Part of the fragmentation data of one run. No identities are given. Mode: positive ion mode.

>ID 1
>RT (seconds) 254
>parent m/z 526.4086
# MZ|Relative intensity
133.066|179
177.089|999
283.267|42
327.184|434
341.304|46
397.297|38
413.267|50
466.257|41
491.364|70
491.437|28
508.388|43
509.360|57
526.412|993

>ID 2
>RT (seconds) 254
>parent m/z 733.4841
# MZ|Relative intensity
184.073|105
219.174|332
386.172|166
492.213|999
548.271|429
548.296|80
548.324|41
592.504|71
604.330|649
660.408|68
715.502|63
715.540|31
716.428|63
716.466|94

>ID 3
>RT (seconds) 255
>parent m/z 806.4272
# MZ|Relative intensity
59.062|23
184.076|15
294.096|5
413.261|30
414.272|95
415.272|103
416.278|58
647.482|6
665.511|33
744.461|6
748.367|62
748.402|20
748.529|21
748.573|18
762.196|6
788.505|17
789.538|7
806.430|999

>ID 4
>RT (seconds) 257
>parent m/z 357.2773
# MZ|Relative intensity
59.064|27
81.069|9
88.109|8
98.975|10
131.085|18
133.096|12
138.966|6
255.956|16
269.221|17
293.223|17
293.249|17
311.231|90
312.317|15
316.177|9
327.346|37
339.278|38
339.348|19
340.318|22
340.352|198
357.280|999

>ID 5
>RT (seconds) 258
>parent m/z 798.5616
# MZ|Relative intensity
149.023|49
167.034|12
184.073|103
261.150|10
279.159|25
391.284|340
408.311|16
780.561|18
796.025|7
798.568|999

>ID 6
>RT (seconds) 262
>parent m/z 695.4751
# MZ|Relative intensity
163.109|20
219.175|350
407.249|18
415.269|18
579.540|15
580.539|707
678.506|14
695.477|999

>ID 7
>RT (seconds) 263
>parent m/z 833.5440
# MZ|Relative intensity
163.111|22
203.139|6
219.175|113
362.175|26
380.179|12
442.311|5
468.216|14
486.219|19
524.278|44
542.288|37
598.350|14
630.320|15
648.313|5
648.339|9
686.383|62
704.396|110
742.435|16
760.454|70
798.509|15
816.515|13
816.539|8
833.542|999

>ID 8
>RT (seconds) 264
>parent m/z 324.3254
# MZ|Relative intensity
86.097|24
127.084|7
142.126|8
149.022|119
181.061|6
205.086|67
223.116|19
241.126|6
279.097|8
279.161|126
282.156|12
282.182|17
289.163|15
306.193|8
306.216|5
307.143|5
307.261|11
324.327|999

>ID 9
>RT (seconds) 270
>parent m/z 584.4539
# MZ|Relative intensity
133.067|14
133.084|13
156.076|10
163.116|7
177.089|300
315.161|7
315.188|39
371.208|90
441.323|144
507.323|6
525.578|9
549.468|26
567.398|16
567.443|35
567.471|47
584.461|999

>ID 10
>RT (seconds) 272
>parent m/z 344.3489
# MZ|Relative intensity
88.113|16
98.987|52
152.063|25
153.068|14
168.060|18
174.993|55
215.032|17
221.133|17
228.085|34
251.004|42
302.147|22
303.148|69
326.022|23
327.010|151
327.080|630
327.198|44
344.349|999

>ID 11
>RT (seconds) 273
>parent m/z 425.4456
# MZ|Relative intensity
59.063|64
88.111|999
121.103|55
149.017|91
175.146|88
193.166|46
407.255|100
425.447|291

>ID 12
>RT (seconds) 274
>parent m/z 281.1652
# MZ|Relative intensity
121.028|45
122.030|36
123.033|33
149.023|583
150.026|834
151.028|999
205.085|38
206.089|75
207.092|206
281.166|340

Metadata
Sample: run type: pooled QC; method: positive mode QTOF lipidomics
Study: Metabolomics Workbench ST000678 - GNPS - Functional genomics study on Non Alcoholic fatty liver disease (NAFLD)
